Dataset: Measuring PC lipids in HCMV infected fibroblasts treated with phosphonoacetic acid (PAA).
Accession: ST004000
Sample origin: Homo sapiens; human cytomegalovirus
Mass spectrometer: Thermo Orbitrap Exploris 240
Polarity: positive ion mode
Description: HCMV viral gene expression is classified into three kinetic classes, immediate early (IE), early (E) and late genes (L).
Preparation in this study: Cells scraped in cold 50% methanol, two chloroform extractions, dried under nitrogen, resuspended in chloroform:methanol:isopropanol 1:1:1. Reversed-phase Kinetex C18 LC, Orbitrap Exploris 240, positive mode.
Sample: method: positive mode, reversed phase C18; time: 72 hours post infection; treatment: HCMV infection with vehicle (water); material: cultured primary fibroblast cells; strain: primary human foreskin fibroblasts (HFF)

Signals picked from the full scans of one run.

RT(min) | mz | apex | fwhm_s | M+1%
18.04 | 596.608 | 9.1e4 | 20 | -
18.04 | 705.420 | 8.9e4 | 16 | -
18.04 | 213.204 | 8.5e4 | 33 | -
18.08 | 262.152 | 8.3e4 | 6 | -
18.08 | 699.256 | 8.1e4 | 117 | -
18.09 | 532.399 | 2.5e5 | 51 | 26
18.09 | 467.494 | 9.8e4 | 65 | -
18.09 | 300.072 | 9.1e4 | 65 | -
18.09 | 304.229 | 8.4e4 | 14 | -
18.09 | 489.313 | 8.1e4 | 31 | -
18.09 | 685.435 | 7.9e4 | 14 | -
18.09 | 447.346 | 7.5e4 | 11 | -
18.09 | 738.550 | 6.3e4 | 13 | -
18.09 | 220.206 | 6.1e4 | 22 | -
18.11 | 533.439 | 1.1e5 | 130 | -
18.11 | 733.452 | 6.3e4 | 8 | -
18.16 | 518.384 | 1.4e5 | 66 | -
18.16 | 216.196 | 8.7e4 | 21 | -
18.16 | 207.186 | 8.1e4 | 37 | -
18.19 | 237.196 | 6.9e4 | 31 | -
18.19 | 561.434 | 6.7e4 | 7 | -
18.20 | 318.244 | 9.9e4 | 15 | -
18.20 | 512.416 | 8.9e4 | 45 | -
18.20 | 473.439 | 6.9e4 | 9 | -
18.20 | 311.294 | 6.4e4 | 19 | -
18.22 | 778.590 | 1.1e5 | 37 | 51
18.22 | 496.420 | 9.5e4 | 18 | -
18.22 | 712.486 | 8.9e4 | 13 | -
18.24 | 560.431 | 1.9e5 | 111 | -
18.24 | 438.379 | 8.8e4 | 34 | -
18.24 | 517.447 | 6.3e4 | 14 | -
18.24 | 566.888 | 6.3e4 | 9 | -
18.25 | 550.259 | 7.0e4 | 14 | -
18.25 | 707.490 | 6.5e4 | 21 | -
18.27 | 257.188 | 4.0e5 | 369 | -
18.27 | 691.405 | 9.2e4 | 14 | -
18.27 | 576.297 | 7.9e4 | 12 | -
18.30 | 611.185 | 1.1e5 | 38 | -
18.30 | 223.181 | 7.7e4 | 17 | -
18.32 | 762.219 | 6.3e4 | 11 | -
18.32 | 700.253 | 5.9e4 | 13 | -
18.33 | 556.255 | 6.2e4 | 12 | -
18.35 | 544.137 | 8.5e4 | 28 | -
18.35 | 578.442 | 6.7e4 | 6 | -
18.35 | 556.441 | 6.3e4 | 12 | -
18.37 | 238.102 | 1.2e5 | 6 | -
18.37 | 230.211 | 8.5e4 | 27 | -
18.37 | 476.373 | 6.9e4 | 9 | -
18.37 | 907.260 | 5.9e4 | 9 | -
18.38 | 540.447 | 8.6e4 | 39 | -
18.38 | 547.419 | 7.8e4 | 19 | -
18.38 | 298.211 | 7.7e4 | 18 | -
18.38 | 695.722 | 7.6e4 | 8 | -
18.38 | 209.081 | 6.0e4 | 11 | -
18.41 | 835.239 | 9.3e4 | 23 | -
18.41 | 467.383 | 8.8e4 | 10 | -
18.41 | 468.389 | 7.5e4 | 14 | -
18.41 | 600.468 | 5.9e4 | 24 | -
18.43 | 724.534 | 7.2e4 | 52 | -
18.45 | 226.159 | 1.0e5 | 10 | -
18.45 | 611.185 | 7.9e4 | 8 | -
18.45 | 680.702 | 6.7e4 | 8 | -
18.46 | 705.421 | 7.6e4 | 11 | -
18.46 | 687.202 | 6.0e4 | 21 | -
18.48 | 201.204 | 1.4e5 | 18 | -
18.48 | 306.290 | 9.3e4 | 46 | -
18.48 | 610.624 | 8.0e4 | 36 | -
18.48 | 614.483 | 7.9e4 | 19 | -
18.49 | 778.590 | 9.6e4 | 19 | -
18.49 | 312.326 | 8.8e4 | 40 | -
18.49 | 584.473 | 6.0e4 | 18 | -
18.51 | 220.206 | 7.9e4 | 27 | -
18.53 | 431.238 | 6.8e4 | 15 | -
18.54 | 266.223 | 9.0e4 | 68 | -
18.54 | 658.510 | 7.4e4 | 29 | -
18.56 | 907.260 | 7.0e4 | 11 | -
18.57 | 520.436 | 7.7e4 | 67 | -
18.57 | 517.447 | 6.5e4 | 17 | -
18.57 | 677.388 | 6.3e4 | 7 | -
18.59 | 691.405 | 8.8e4 | 15 | -
18.61 | 549.240 | 9.7e4 | 26 | -
18.62 | 550.260 | 7.3e4 | 11 | -
18.62 | 241.222 | 7.1e4 | 24 | -
18.62 | 733.452 | 6.8e4 | 22 | -
18.62 | 311.294 | 6.4e4 | 14 | -
18.65 | 444.405 | 1.0e5 | 133 | -
18.65 | 489.313 | 9.0e4 | 91 | -
18.65 | 216.196 | 8.2e4 | 10 | -
18.65 | 612.182 | 8.0e4 | 16 | -
18.69 | 304.229 | 7.8e4 | 24 | -
18.70 | 438.379 | 8.2e4 | 10 | -
18.70 | 252.207 | 8.2e4 | 9 | -
18.70 | 705.421 | 6.9e4 | 10 | -
18.70 | 352.897 | 6.6e4 | 14 | -
18.72 | 530.420 | 1.1e5 | 15 | -
18.73 | 559.493 | 8.1e4 | 56 | -
18.75 | 574.446 | 8.7e4 | 49 | -
18.75 | 470.812 | 8.4e4 | 14 | -
18.75 | 700.254 | 7.4e4 | 6 | -
18.75 | 447.347 | 6.8e4 | 34 | -
18.75 | 468.005 | 6.6e4 | 13 | -
18.75 | 765.608 | 6.3e4 | 11 | -
18.77 | 234.185 | 9.2e4 | 8 | -
18.77 | 213.204 | 8.1e4 | 9 | -
18.77 | 779.557 | 6.7e4 | 11 | -
18.78 | 707.491 | 9.2e4 | 9 | -
18.80 | 862.647 | 6.8e4 | 11 | -
18.82 | 210.185 | 6.6e4 | 20 | -
18.82 | 227.206 | 6.0e4 | 15 | -
18.83 | 871.647 | 1.7e5 | 5 | 61
18.83 | 208.206 | 7.3e4 | 24 | -
18.85 | 907.260 | 7.2e4 | 5 | -
18.85 | 496.420 | 6.9e4 | 38 | -
18.86 | 705.421 | 1.1e5 | 14 | -
18.86 | 485.468 | 7.3e4 | 17 | -
18.88 | 258.180 | 1.5e5 | 18 | -
18.88 | 687.202 | 7.4e4 | 10 | -
18.88 | 550.260 | 6.4e4 | 7 | -
18.90 | 558.451 | 8.5e4 | 80 | -
18.90 | 611.185 | 8.1e4 | 19 | -
18.90 | 800.594 | 7.4e4 | 8 | -
18.90 | 237.196 | 7.4e4 | 33 | -
18.90 | 533.403 | 6.1e4 | 36 | -
18.90 | 733.452 | 5.9e4 | 8 | -
18.91 | 215.220 | 6.2e4 | 33 | -
18.91 | 507.423 | 6.0e4 | 12 | -
18.93 | 338.284 | 1.6e5 | 23 | -
18.94 | 200.201 | 6.1e5 | 585 | -
18.94 | 279.093 | 1.2e5 | 25 | -
18.94 | 584.473 | 6.6e4 | 11 | -
18.98 | 239.225 | 1.5e5 | 26 | -
18.98 | 691.405 | 1.2e5 | 13 | -
18.99 | 234.185 | 8.2e4 | 51 | -
18.99 | 431.238 | 8.0e4 | 18 | -
18.99 | 578.441 | 7.8e4 | 23 | -
19.01 | 298.211 | 7.8e4 | 21 | -
19.02 | 438.379 | 6.5e4 | 21 | -
19.04 | 596.609 | 7.9e4 | 20 | -
19.04 | 611.185 | 7.5e4 | 7 | -
19.06 | 907.260 | 7.5e4 | 10 | -
19.09 | 213.204 | 7.7e4 | 27 | -
19.09 | 906.259 | 7.3e4 | 22 | -
19.09 | 473.439 | 6.2e4 | 12 | -
19.10 | 209.165 | 7.3e4 | 20 | -
19.12 | 249.185 | 7.3e4 | 9 | -
19.12 | 520.436 | 6.9e4 | 16 | -
19.12 | 217.107 | 6.8e4 | 39 | -
19.14 | 593.598 | 7.9e4 | 60 | -
19.14 | 295.190 | 6.8e4 | 10 | -
19.17 | 238.167 | 6.3e4 | 22 | -
19.18 | 712.486 | 7.1e4 | 13 | -
19.18 | 352.898 | 6.9e4 | 42 | -
19.20 | 872.651 | 8.8e4 | 20 | -
19.20 | 210.185 | 8.1e4 | 49 | -
19.20 | 207.186 | 7.0e4 | 19 | -
19.20 | 485.467 | 6.7e4 | 6 | -
19.20 | 236.173 | 6.3e4 | 14 | -
19.23 | 804.604 | 7.0e4 | 12 | -
19.23 | 548.266 | 6.1e4 | 9 | -
19.25 | 556.442 | 1.0e5 | 27 | -
19.25 | 453.478 | 9.2e4 | 36 | -
19.25 | 394.346 | 7.1e4 | 26 | -
19.27 | 298.211 | 8.4e4 | 6 | -
19.27 | 262.152 | 7.6e4 | 17 | -
19.27 | 610.624 | 6.9e4 | 19 | -
19.27 | 800.594 | 6.8e4 | 18 | -
19.28 | 707.491 | 8.3e4 | 14 | -
19.28 | 908.259 | 6.0e4 | 19 | -
19.30 | 687.202 | 8.6e4 | 14 | -
19.30 | 835.240 | 8.5e4 | 25 | -
19.30 | 699.256 | 7.1e4 | 14 | -
19.30 | 220.206 | 6.8e4 | 37 | -
19.30 | 226.159 | 6.2e4 | 26 | -
19.31 | 452.394 | 7.4e4 | 6 | -
19.31 | 468.005 | 6.4e4 | 13 | -
19.35 | 530.420 | 8.3e4 | 55 | -
19.35 | 215.220 | 6.7e4 | 8 | -
19.36 | 724.534 | 1.0e5 | 56 | -
19.36 | 226.199 | 9.5e4 | 21 | -
19.36 | 444.405 | 7.2e4 | 14 | -
19.38 | 506.384 | 6.6e5 | 794 | -
19.39 | 482.404 | 1.4e5 | 9 | -
19.39 | 468.389 | 7.6e4 | 22 | -
19.39 | 485.467 | 6.7e4 | 4 | -
19.41 | 512.415 | 7.9e4 | 34 | -
19.43 | 584.473 | 6.5e4 | 6 | -
19.43 | 536.165 | 6.4e4 | 7 | -
19.44 | 213.204 | 7.3e4 | 10 | -
19.44 | 544.137 | 6.8e4 | 10 | -
19.44 | 531.853 | 6.8e4 | 8 | -
19.47 | 317.241 | 5.4e5 | 502 | -
19.47 | 289.210 | 2.3e5 | 22 | -
19.47 | 312.326 | 1.1e5 | 8 | -
19.47 | 719.436 | 1.0e5 | 34 | -
19.47 | 574.446 | 6.5e4 | 20 | -
19.47 | 209.081 | 6.2e4 | 28 | -
19.49 | 476.374 | 9.6e4 | 29 | -
19.49 | 548.387 | 8.9e4 | 10 | -
19.49 | 462.357 | 6.4e4 | 6 | -
19.51 | 230.211 | 7.6e4 | 18 | -
